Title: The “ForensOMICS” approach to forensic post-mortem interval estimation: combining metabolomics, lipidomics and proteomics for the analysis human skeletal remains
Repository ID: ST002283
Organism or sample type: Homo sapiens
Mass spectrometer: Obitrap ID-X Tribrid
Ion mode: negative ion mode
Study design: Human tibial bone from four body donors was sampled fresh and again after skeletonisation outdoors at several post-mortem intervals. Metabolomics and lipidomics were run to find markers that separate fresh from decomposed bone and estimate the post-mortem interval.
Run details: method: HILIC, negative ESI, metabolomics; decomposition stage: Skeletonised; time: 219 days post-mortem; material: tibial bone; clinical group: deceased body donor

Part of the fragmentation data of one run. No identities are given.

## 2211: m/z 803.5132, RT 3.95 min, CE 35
[112.985,100]
[139.006,28]
[538.979,14]
[635.924,14]
[689.525,14]
[796.709,13]
[681.976,12]
[314.013,12]
[259.730,11]
[178.084,11]

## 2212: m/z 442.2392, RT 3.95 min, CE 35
[366.345,100]
[75.008,65]
[89.105,56]
[230.819,49]
[74.093,48]

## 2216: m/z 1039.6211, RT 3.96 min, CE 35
[1003.643,100]
[959.618,43]
[418.207,9]
[691.341,9]
[550.265,7]
[941.605,6]
[1039.620,5]
[214.119,5]
[536.249,4]
[735.371,4]

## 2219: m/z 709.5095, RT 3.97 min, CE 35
[663.509,100]
[434.376,31]
[452.387,30]
[482.398,13]
[397.246,6]
[116.072,6]
[168.115,5]
[186.125,5]
[282.281,4]
[351.302,3]

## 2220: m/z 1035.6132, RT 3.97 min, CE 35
[989.607,100]
[657.436,5]
[365.160,5]
[554.238,5]
[822.513,4]
[528.377,4]
[697.333,4]
[860.550,3]
[425.180,3]
[236.102,2]

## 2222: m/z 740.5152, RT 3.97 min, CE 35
[704.540,100]
[740.518,76]
[501.823,39]
[325.980,37]
[465.386,36]
[447.377,35]
[552.361,33]
[241.229,30]
[156.091,29]
[262.762,28]

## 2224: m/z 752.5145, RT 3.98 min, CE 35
[752.512,100]
[689.521,42]
[697.466,38]
[307.199,36]
[562.812,35]
[222.014,32]
[278.160,29]
[366.358,28]
[173.190,28]
[352.278,28]

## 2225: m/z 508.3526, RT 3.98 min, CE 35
[140.011,100]
[78.959,65]
[473.361,23]
[122.102,23]
[157.133,23]
[400.823,22]
[244.038,17]
[405.723,16]

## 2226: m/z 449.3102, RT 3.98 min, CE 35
[383.351,100]
[337.346,38]
[230.065,7]
[89.025,6]
[311.180,5]
[228.223,5]
[256.830,5]
[91.995,5]
[263.955,5]
[107.090,5]

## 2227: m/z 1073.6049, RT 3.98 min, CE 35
[1037.627,100]
[993.598,29]
[478.401,25]
[203.838,21]
[255.015,19]
[132.987,13]
[114.074,13]
[104.068,11]
[108.051,11]

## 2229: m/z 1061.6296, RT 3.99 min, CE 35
[1015.623,100]
[683.452,6]
[848.531,5]
[365.159,5]
[697.331,4]
[554.393,4]
[554.238,4]
[425.180,3]
[236.103,3]
[448.354,3]

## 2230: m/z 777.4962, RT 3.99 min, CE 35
[112.985,100]
[663.502,16]
[264.988,14]
[593.287,13]
[639.397,13]
[325.095,12]
[320.993,11]
[164.937,11]
[171.128,10]
[135.053,9]

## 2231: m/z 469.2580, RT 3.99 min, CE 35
[333.071,100]
[423.120,73]
[112.985,60]
[89.057,50]
[177.783,47]
[252.975,46]
[111.898,44]
[338.353,43]
[86.871,41]

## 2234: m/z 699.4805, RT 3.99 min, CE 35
[663.509,100]
[699.485,59]
[452.386,36]
[434.376,31]
[482.399,10]
[168.114,9]
[397.245,8]
[351.301,5]
[186.125,4]
[215.139,4]

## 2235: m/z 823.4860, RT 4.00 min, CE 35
[158.974,100]
[100.933,85]
[115.920,45]
[492.350,17]
[666.535,15]
[324.378,15]
[122.116,14]
[160.111,13]
[99.925,13]
[173.841,12]

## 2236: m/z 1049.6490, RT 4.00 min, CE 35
[1003.642,100]
[959.617,46]
[203.082,10]
[418.208,9]
[589.282,7]
[598.100,7]
[432.223,7]
[1041.806,7]
[555.945,6]
[248.068,5]

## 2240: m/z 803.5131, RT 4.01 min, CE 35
[112.985,100]
[696.351,24]
[588.147,23]
[619.613,23]
[192.199,22]
[311.912,22]
[314.160,22]
[500.982,21]
[298.816,20]
[141.054,20]

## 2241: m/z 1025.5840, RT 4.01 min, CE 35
[989.606,100]
[1025.581,9]
[489.451,7]
[202.044,7]
[660.858,7]
[156.071,7]
[139.163,5]
[181.015,5]
[174.058,5]
[181.033,5]

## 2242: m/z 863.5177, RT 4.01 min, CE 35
[787.936,100]
[310.087,95]
[319.832,88]
[447.109,83]
[329.085,82]
[265.989,81]
[321.222,80]
[158.974,77]
[165.008,71]
[146.890,68]

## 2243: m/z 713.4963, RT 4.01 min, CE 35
[677.525,100]
[713.502,58]
[452.387,41]
[434.376,38]
[482.398,11]
[411.262,8]
[186.125,7]
[168.114,7]
[116.072,5]
[351.302,5]

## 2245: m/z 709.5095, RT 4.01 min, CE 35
[663.509,100]
[434.376,32]
[452.387,31]
[482.398,12]
[397.246,7]
[116.072,6]
[186.125,6]
[168.115,4]
[589.501,4]
[351.301,4]

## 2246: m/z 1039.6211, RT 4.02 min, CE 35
[1003.644,100]
[959.618,32]
[536.248,6]
[691.344,6]
[215.080,5]
[1039.624,5]
[432.223,4]
[203.082,4]
[208.022,3]
[578.923,3]

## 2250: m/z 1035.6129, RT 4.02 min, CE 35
[989.607,100]
[657.433,6]
[697.331,5]
[425.179,5]
[822.513,4]
[860.545,4]
[554.240,4]
[528.377,3]
[989.488,3]
[130.061,3]

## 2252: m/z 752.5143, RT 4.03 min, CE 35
[373.292,100]
[589.523,90]
[214.181,73]
[317.091,69]
[219.153,68]
[141.985,64]
[157.105,61]
[114.848,50]

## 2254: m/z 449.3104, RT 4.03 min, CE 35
[383.351,100]
[337.346,28]
[383.378,8]
[383.186,8]
[246.884,7]
[422.758,6]

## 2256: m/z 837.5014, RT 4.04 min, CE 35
[158.975,100]
[100.933,76]
[115.920,47]
[99.925,3]

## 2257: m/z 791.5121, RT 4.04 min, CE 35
[112.985,100]
[677.518,14]
[791.509,4]
[452.382,3]
[383.351,2]

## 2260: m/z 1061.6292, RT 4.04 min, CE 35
[1015.623,100]
[677.520,49]
[452.383,15]
[383.350,15]
[434.371,10]
[337.347,10]
[683.450,7]
[365.161,6]
[971.224,6]
[587.676,5]

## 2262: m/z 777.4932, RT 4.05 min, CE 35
[366.450,100]
[732.798,97]
[310.990,97]
[289.119,95]
[651.635,94]
[260.760,91]
[247.963,88]
[149.051,72]
[130.031,72]
[135.937,69]

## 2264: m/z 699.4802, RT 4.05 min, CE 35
[663.510,100]
[699.486,76]
[307.319,35]
[193.070,35]
[403.946,33]
[557.816,32]
[101.085,29]
[229.814,28]
[124.125,28]

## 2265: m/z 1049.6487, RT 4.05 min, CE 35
[1003.639,100]
[392.901,33]
[594.619,30]
[533.131,29]
[587.193,28]
[743.358,28]
[590.198,27]
[202.176,26]
[242.256,24]
[222.081,22]

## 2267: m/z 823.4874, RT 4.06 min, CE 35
[100.933,100]
[144.922,79]
[115.920,54]
[158.974,29]
[420.677,26]
[455.789,23]
[253.801,21]
[354.942,20]
[266.296,20]
[340.094,19]

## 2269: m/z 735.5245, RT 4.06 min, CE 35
[689.519,100]
[478.399,29]
[460.388,16]
[508.410,8]
[457.062,6]
[517.065,6]
[361.002,5]
[168.113,5]
[215.875,5]
[455.218,5]

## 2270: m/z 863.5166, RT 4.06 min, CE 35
[158.974,100]
[100.933,87]
[115.920,53]
[437.091,13]
[335.944,12]
[308.082,11]
[411.052,11]
[372.673,11]
[212.145,10]
[140.158,10]

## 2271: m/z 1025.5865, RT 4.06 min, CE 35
[989.612,100]
[839.916,52]
[394.714,41]
[152.842,34]
[213.981,34]
[222.911,33]
[170.043,33]
[122.954,30]
[129.143,28]
[113.970,26]

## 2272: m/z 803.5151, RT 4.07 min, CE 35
[249.266,100]
[782.620,99]
[309.241,99]
[182.892,76]
[173.810,75]
[237.891,74]
[212.217,69]
[122.012,61]
[95.983,49]

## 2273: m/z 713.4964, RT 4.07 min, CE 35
[677.524,100]
[713.501,62]
[452.387,46]
[434.376,39]
[482.398,13]
[130.087,9]
[411.262,8]
[168.114,7]
[186.125,6]
[282.281,5]

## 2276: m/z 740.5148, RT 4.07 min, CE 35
[740.514,100]
[704.537,57]
[677.518,38]
[479.403,13]
[461.391,11]
[434.372,11]
[452.383,7]
[478.400,7]
[482.394,6]
[460.388,5]

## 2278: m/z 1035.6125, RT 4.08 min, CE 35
[989.608,100]
[462.335,12]
[684.557,12]
[470.401,12]
[635.155,12]
[549.699,11]
[299.338,10]
[592.878,10]
[279.927,9]
[364.367,9]

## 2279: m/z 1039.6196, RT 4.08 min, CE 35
[1003.638,100]
[959.616,56]
[335.127,42]
[252.118,38]
[495.854,35]
[198.923,32]
[163.114,32]
[162.995,29]
[140.940,28]
[171.019,28]

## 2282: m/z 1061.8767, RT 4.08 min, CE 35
[677.519,100]
[383.350,45]
[1015.622,36]
[434.372,35]
[452.383,30]
[337.345,17]
[482.393,12]
[130.086,7]
[351.298,5]
[411.260,5]

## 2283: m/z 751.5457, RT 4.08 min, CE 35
[706.543,100]
[439.353,23]
[210.826,20]
[239.165,17]
[197.239,16]
[150.185,15]
[183.808,15]
[111.010,13]
[107.899,12]

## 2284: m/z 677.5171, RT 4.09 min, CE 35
[677.520,100]
[452.384,42]
[434.373,42]
[482.395,15]
[168.113,12]
[130.086,8]
[186.124,6]
[492.165,4]
[298.249,4]
[208.862,4]

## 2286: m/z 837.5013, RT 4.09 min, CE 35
[158.975,100]
[100.933,72]
[115.920,54]
[99.925,2]
[116.928,2]

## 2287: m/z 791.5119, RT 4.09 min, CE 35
[112.985,100]
[677.519,14]
[791.510,5]
[434.373,3]
[452.383,3]

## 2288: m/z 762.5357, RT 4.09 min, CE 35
[677.519,100]
[452.383,36]
[434.373,30]
[482.394,19]
[411.259,6]
[130.086,6]
[186.123,5]
[168.113,5]
[351.300,3]
[298.248,3]

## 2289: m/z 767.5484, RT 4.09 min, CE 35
[677.519,100]
[452.383,27]
[434.373,27]
[482.394,13]
[130.086,8]
[411.259,8]
[168.113,6]
[186.123,5]
[452.415,4]
[677.450,3]

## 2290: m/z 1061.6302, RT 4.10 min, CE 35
[677.519,100]
[1015.623,78]
[434.373,32]
[383.351,31]
[452.383,22]
[337.346,14]
[482.392,12]
[709.513,10]
[616.370,9]
[338.011,9]

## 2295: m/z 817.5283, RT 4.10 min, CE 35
[112.985,100]
[139.006,75]
[703.534,17]
[96.959,16]
[478.398,9]
[817.536,7]
[282.939,7]
[189.109,6]
[399.290,6]
[330.315,6]

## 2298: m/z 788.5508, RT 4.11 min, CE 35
[703.535,100]
[460.389,36]
[478.399,33]
[508.410,21]
[411.258,10]
[701.721,6]
[567.084,6]
[343.393,6]
[179.857,5]
[531.107,5]

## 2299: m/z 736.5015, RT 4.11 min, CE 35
[690.523,100]
[606.109,43]
[424.837,41]
[715.639,41]
[566.194,41]
[523.490,39]
[582.573,39]
[434.466,39]
[149.002,32]
[163.166,31]

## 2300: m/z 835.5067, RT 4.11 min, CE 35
[156.980,100]
[98.938,46]
[113.926,28]
[403.694,17]
[281.147,16]
[137.014,12]
[153.018,11]

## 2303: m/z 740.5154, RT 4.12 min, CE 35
[740.514,100]
[704.537,97]
[461.391,27]
[677.519,26]
[479.402,23]
[460.388,11]
[478.399,10]
[452.382,6]
[509.412,6]
[434.374,6]

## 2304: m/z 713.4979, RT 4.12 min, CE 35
[677.525,100]
[713.501,54]
[452.387,34]
[434.376,33]
[482.398,11]
[130.087,9]
[186.125,7]
[411.262,6]
[168.114,6]
[298.251,4]

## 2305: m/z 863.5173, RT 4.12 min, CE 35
[158.975,100]
[100.933,72]
[115.920,39]
[99.925,4]
[383.000,3]
[133.913,3]
[116.928,3]

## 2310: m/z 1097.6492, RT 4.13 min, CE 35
[1051.642,100]
[1007.611,25]
[784.935,21]
[664.287,20]
[602.721,19]
[726.352,19]
[504.083,18]
[337.893,17]
[210.240,17]

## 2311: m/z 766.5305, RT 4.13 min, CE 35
[677.519,100]
[452.383,25]
[434.373,23]
[482.394,16]
[704.538,6]
[411.257,5]
[168.113,5]
[130.086,4]
[204.178,4]
[223.158,4]

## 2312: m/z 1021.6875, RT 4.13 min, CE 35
[931.655,100]
[887.628,80]
[495.242,40]
[975.680,39]
[496.250,8]
[468.256,7]
[869.627,7]
[451.231,6]
[601.463,6]
[494.711,6]

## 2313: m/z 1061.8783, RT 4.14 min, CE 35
[677.519,100]
[1015.624,60]
[383.351,50]
[434.373,41]
[452.385,36]
[337.346,18]
[526.213,10]
[251.230,9]
[517.705,8]
[482.387,8]

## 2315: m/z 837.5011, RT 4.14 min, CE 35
[158.975,100]
[100.933,63]
[115.920,48]
[99.925,2]

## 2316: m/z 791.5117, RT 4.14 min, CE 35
[112.985,100]
[677.520,10]
[791.504,6]
[452.382,3]
[616.365,3]
[434.372,2]
[435.421,2]
[365.100,2]
[302.266,2]

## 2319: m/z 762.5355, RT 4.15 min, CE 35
[677.519,100]
[452.383,26]
[434.372,24]
[482.394,18]
[411.259,6]
[282.279,5]
[168.113,5]
[130.086,4]
[186.124,3]
[351.298,3]

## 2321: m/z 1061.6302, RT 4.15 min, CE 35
[677.519,100]
[1015.624,90]
[452.384,41]
[383.351,33]
[434.373,32]
[338.328,26]
[652.271,25]
[216.205,23]
[218.129,21]
[217.923,21]

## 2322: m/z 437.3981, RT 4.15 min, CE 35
[437.398,100]
[227.200,19]
[225.185,17]
[205.159,14]
[71.013,12]
[197.154,10]
[369.334,8]
[116.079,6]
[83.975,6]
[131.120,6]

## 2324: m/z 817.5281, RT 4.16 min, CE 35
[112.985,100]
[139.006,27]
[703.535,10]
[661.643,5]
[254.016,5]
[378.037,5]
[490.318,5]
[609.878,5]
[314.375,5]
[169.162,4]

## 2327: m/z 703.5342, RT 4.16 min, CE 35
[703.539,100]
[478.403,47]
[460.390,33]
[506.718,31]
[567.346,31]
[660.476,29]
[696.817,29]
[153.141,28]
[637.266,28]
[180.181,27]

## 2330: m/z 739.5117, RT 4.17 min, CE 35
[703.535,100]
[739.511,59]
[478.399,40]
[460.388,38]
[508.409,12]
[168.113,6]
[411.259,6]
[130.086,6]
[377.315,5]
[186.123,5]

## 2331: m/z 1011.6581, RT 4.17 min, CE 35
[931.656,100]
[887.630,59]
[495.243,48]
[975.679,40]
[1011.654,10]
[451.228,10]
[869.619,10]
[496.247,8]
[368.193,7]
[151.087,7]

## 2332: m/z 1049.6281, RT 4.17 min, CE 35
[1003.623,100]
[697.337,5]
[671.450,5]
[1007.535,4]
[631.597,4]
[236.102,3]
[130.061,3]
[162.055,3]
[385.467,3]
[256.255,3]

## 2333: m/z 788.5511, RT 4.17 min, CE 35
[703.535,100]
[478.399,34]
[460.389,33]
[508.409,19]
[703.599,8]
[732.245,7]
[168.113,7]
[411.261,6]
[743.969,5]
[642.888,5]

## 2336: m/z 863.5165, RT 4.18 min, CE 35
[158.975,100]
[100.933,73]
[115.920,38]
[300.905,4]
[332.082,4]
[708.717,4]
[654.702,3]
[320.828,3]
[186.032,3]
[144.849,2]

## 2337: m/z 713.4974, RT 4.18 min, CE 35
[677.525,100]
[434.376,42]
[452.387,39]
[679.531,37]
[383.354,23]
[482.398,15]
[130.087,12]
[411.264,9]
[168.114,9]
[435.379,8]

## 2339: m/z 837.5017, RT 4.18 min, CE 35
[158.974,100]
[100.933,78]
[115.920,53]
[698.014,4]
[312.908,4]
[245.014,4]
[738.507,4]
[406.717,4]
[217.008,3]
[116.928,3]

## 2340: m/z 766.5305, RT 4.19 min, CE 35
[766.528,100]
[703.535,48]
[460.388,18]
[426.443,17]
[312.005,17]
[393.219,16]
[284.099,15]
[120.038,13]
[129.975,13]
[137.946,12]

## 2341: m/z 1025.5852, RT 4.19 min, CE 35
[989.608,100]
[822.518,8]
[461.055,8]
[285.081,8]
[449.927,7]
[251.815,7]
[459.164,6]
[414.213,6]
[175.087,6]
[186.129,5]

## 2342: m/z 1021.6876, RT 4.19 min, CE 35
[931.656,100]
[887.630,80]
[495.243,54]
[975.680,39]
[451.230,13]
[368.192,11]
[482.409,9]
[496.250,9]
[869.625,8]
[326.145,6]

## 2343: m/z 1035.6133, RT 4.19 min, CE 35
[989.607,100]
[554.238,6]
[822.513,5]
[657.436,5]
[528.378,4]
[365.160,4]
[860.550,3]
[697.335,3]
[130.061,3]
[162.055,3]

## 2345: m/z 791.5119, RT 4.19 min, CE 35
[112.985,100]
[677.518,14]
[523.113,9]
[185.164,7]
[181.193,7]
[196.924,7]
[104.867,6]
[125.126,6]
[129.096,6]
[144.985,5]

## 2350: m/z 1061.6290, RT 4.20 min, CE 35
[1015.622,100]
[683.451,7]
[554.238,7]
[848.528,7]
[365.160,6]
[556.192,6]
[733.577,6]
[744.647,6]
[448.951,5]
[657.705,5]

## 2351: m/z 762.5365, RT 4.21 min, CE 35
[677.520,100]
[463.414,41]
[434.372,40]
[452.383,33]
[482.394,24]
[409.999,15]
[716.535,14]
[475.321,14]
[397.096,13]
[168.113,11]

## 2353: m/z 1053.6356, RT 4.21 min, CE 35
[1017.659,100]
[973.634,30]
[916.928,10]
[1015.615,10]
[949.017,9]
[383.876,9]
[960.919,9]
[414.818,8]
[612.547,8]
[208.231,8]

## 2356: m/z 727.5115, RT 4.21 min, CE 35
[691.540,100]
[727.517,77]
[452.387,47]
[434.376,42]
[482.398,20]
[130.088,12]
[168.114,10]
[425.278,8]
[282.281,6]
[351.302,6]

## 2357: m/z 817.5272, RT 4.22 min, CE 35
[112.985,100]
[139.006,19]
[751.240,18]
[578.766,17]
[273.166,17]
[682.358,17]
[246.828,14]
[169.138,14]
[142.108,14]
[195.026,13]

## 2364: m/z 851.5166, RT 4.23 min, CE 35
[158.975,100]
[100.933,76]
[115.920,43]
[99.925,4]
[775.091,2]
[369.701,2]
[296.259,2]

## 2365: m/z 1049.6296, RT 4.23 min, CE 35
[1003.625,100]
[671.451,8]
[554.240,6]
[874.562,5]
[236.103,4]
[515.184,3]
[213.048,3]
[332.359,3]
[190.219,3]
[280.705,3]

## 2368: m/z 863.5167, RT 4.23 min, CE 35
[158.974,100]
[100.933,88]
[115.920,41]
[649.715,16]
[454.099,13]
[674.455,12]
[216.058,12]
[190.115,10]
[144.094,10]
[103.879,8]

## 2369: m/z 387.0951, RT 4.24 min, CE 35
[260.872,100]
[165.040,93]
[381.938,77]
[260.966,70]
[207.759,65]
[226.973,65]
[136.065,64]

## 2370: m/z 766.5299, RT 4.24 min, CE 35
[766.525,100]
[730.557,20]
[604.473,18]
[262.952,12]
[281.112,11]
[139.935,10]
[116.967,9]
[114.943,8]
[104.049,8]

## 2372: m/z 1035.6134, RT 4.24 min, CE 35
[990.610,100]
[698.334,4]
[528.381,3]
[359.743,3]
[703.287,3]
[588.621,3]
[580.987,3]
[587.719,3]
[876.498,3]
[743.315,3]

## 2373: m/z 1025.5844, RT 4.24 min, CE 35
[989.607,100]
[657.438,11]
[451.822,10]
[584.868,9]
[424.244,9]
[844.668,9]
[314.952,9]
[633.252,9]
[265.813,8]
[517.653,8]

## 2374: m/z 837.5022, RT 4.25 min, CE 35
[100.933,100]
[158.975,82]
[115.920,62]
[144.923,46]
[462.443,23]
[247.219,22]
[173.193,19]
[108.017,13]
[96.940,12]
[90.025,12]

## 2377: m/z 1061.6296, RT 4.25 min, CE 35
[1015.623,100]
[848.528,7]
[697.334,5]
[365.161,5]
[170.915,4]
[252.882,4]
[162.990,4]
[163.946,3]
[112.850,3]
[124.009,3]

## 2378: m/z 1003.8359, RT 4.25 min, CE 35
[691.535,100]
[434.373,43]
[452.385,26]
[525.329,18]
[379.137,16]
[886.690,16]
[960.492,16]
[996.676,15]
[276.742,15]
[261.859,15]

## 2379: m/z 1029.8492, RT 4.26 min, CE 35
[691.535,100]
[434.375,30]
[457.023,26]
[292.255,26]
[184.189,25]
[184.057,25]
[163.185,23]
[163.192,21]
[112.914,16]

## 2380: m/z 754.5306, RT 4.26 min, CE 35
[754.530,100]
[691.535,50]
[718.554,45]
[461.392,15]
[434.372,15]
[479.402,11]
[482.395,11]
[452.383,8]
[478.400,5]
[130.087,5]

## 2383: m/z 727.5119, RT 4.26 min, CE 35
[691.540,100]
[727.517,69]
[452.387,46]
[434.376,42]
[482.398,17]
[130.087,10]
[425.278,8]
[168.115,7]
[186.125,7]
[351.303,5]

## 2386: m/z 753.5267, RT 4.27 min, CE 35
[717.551,100]
[753.527,65]
[460.389,43]
[478.399,35]
[508.409,12]
[168.113,10]
[130.086,9]
[186.124,5]
[377.314,5]
[425.275,4]

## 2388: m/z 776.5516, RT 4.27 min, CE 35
[691.535,100]
[434.373,39]
[452.383,39]
[482.394,25]
[168.113,9]
[130.086,7]
[186.123,6]
[425.275,6]
[282.278,5]
[351.300,5]

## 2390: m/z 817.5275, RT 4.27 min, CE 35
[112.985,100]
[491.203,48]
[759.965,47]
[616.914,47]
[807.677,45]
[578.781,40]
[446.076,39]
[256.317,38]
[211.207,37]
[121.944,35]

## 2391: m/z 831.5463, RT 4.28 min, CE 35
[139.006,100]
[112.985,78]
[717.549,22]
[96.959,19]
[409.710,11]
[739.803,11]
[380.139,11]
[634.709,10]
[334.056,10]
[183.935,9]

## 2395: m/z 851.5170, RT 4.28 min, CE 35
[158.975,100]
[100.933,73]
[115.920,43]
[99.925,3]

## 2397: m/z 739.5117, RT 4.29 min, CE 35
[693.541,100]
[454.390,15]
[453.387,15]
[436.379,13]
[435.376,13]
[484.400,9]
[703.535,9]
[483.397,9]
[452.383,7]
[434.373,6]

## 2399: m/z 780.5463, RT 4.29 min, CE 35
[780.545,100]
[717.549,53]
[561.059,25]
[381.849,25]
[692.546,23]
[460.387,22]
[750.880,21]
[603.904,20]
[213.877,19]
[167.924,18]

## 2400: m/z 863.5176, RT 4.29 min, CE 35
[158.975,100]
[100.933,93]
[500.463,43]
[115.920,42]
[300.904,38]
[496.067,38]
[302.926,36]
[282.071,35]
[144.016,33]
[94.066,22]

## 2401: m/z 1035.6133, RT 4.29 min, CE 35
[990.610,100]
[799.143,9]
[486.485,8]
[508.881,8]
[799.227,8]
[343.841,8]
[698.336,8]
[383.419,7]
[238.123,7]
[104.141,5]

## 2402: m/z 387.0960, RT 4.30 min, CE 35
[260.872,100]
[346.976,73]
[104.856,72]
[357.160,66]
[114.034,66]

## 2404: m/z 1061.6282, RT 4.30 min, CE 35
[1015.623,100]
[645.699,10]
[923.766,10]
[901.913,9]
[550.221,9]
[357.316,8]
[309.924,8]
[302.195,7]
[300.978,7]
[125.154,6]

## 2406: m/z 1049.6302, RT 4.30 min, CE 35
[1003.623,100]
[479.798,31]
[927.306,28]
[439.300,25]
[312.257,22]
[174.077,19]
[113.898,17]
[145.971,16]

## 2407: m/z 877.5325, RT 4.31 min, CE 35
[158.975,100]
[100.933,72]
[115.920,37]
[421.425,3]
[863.942,3]
[407.975,3]
[722.992,3]
[473.314,2]
[124.137,2]
[99.925,2]

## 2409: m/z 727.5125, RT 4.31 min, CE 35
[691.540,100]
[727.518,63]
[452.387,48]
[434.376,45]
[482.398,17]
[130.087,12]
[168.115,9]
[425.278,8]
[186.125,7]
[282.281,6]

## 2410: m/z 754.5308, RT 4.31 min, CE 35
[717.550,100]
[460.388,42]
[478.399,41]
[719.557,32]
[508.410,15]
[168.113,10]
[130.086,9]
[186.123,8]
[692.538,7]
[480.405,6]

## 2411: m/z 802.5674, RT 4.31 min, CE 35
[717.551,100]
[460.388,45]
[478.399,38]
[508.409,22]
[130.087,8]
[186.123,6]
[168.113,5]
[752.367,5]
[784.263,4]
[790.859,4]

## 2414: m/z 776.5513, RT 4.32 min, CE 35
[691.535,100]
[452.383,44]
[434.372,35]
[482.393,19]
[168.113,8]
[130.086,8]
[186.123,6]
[425.273,5]
[730.554,4]
[282.279,4]

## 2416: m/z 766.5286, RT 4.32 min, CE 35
[720.560,100]
[766.526,20]
[730.551,20]
[480.405,16]
[718.557,13]
[462.394,12]
[604.469,11]
[442.375,10]
[485.418,10]
[481.410,10]

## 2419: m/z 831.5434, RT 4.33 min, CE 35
[112.985,100]
[139.006,22]
[717.550,11]
[379.990,4]
[555.623,3]
[513.456,3]
[506.357,3]
[165.937,3]
[129.875,2]
[117.022,2]

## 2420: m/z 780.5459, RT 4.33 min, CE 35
[691.535,100]
[452.384,33]
[434.373,30]
[718.555,22]
[482.393,20]
[186.124,12]
[130.087,10]
[241.011,8]
[241.216,7]
[547.300,7]

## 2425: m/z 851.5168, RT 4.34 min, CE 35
[158.975,100]
[100.933,55]
[115.920,34]
[99.925,3]

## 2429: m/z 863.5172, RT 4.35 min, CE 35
[100.933,100]
[115.920,64]
[759.366,45]
[818.172,41]
[311.056,36]
[275.727,34]
[144.990,34]
[158.974,32]
[103.872,20]
[93.972,17]
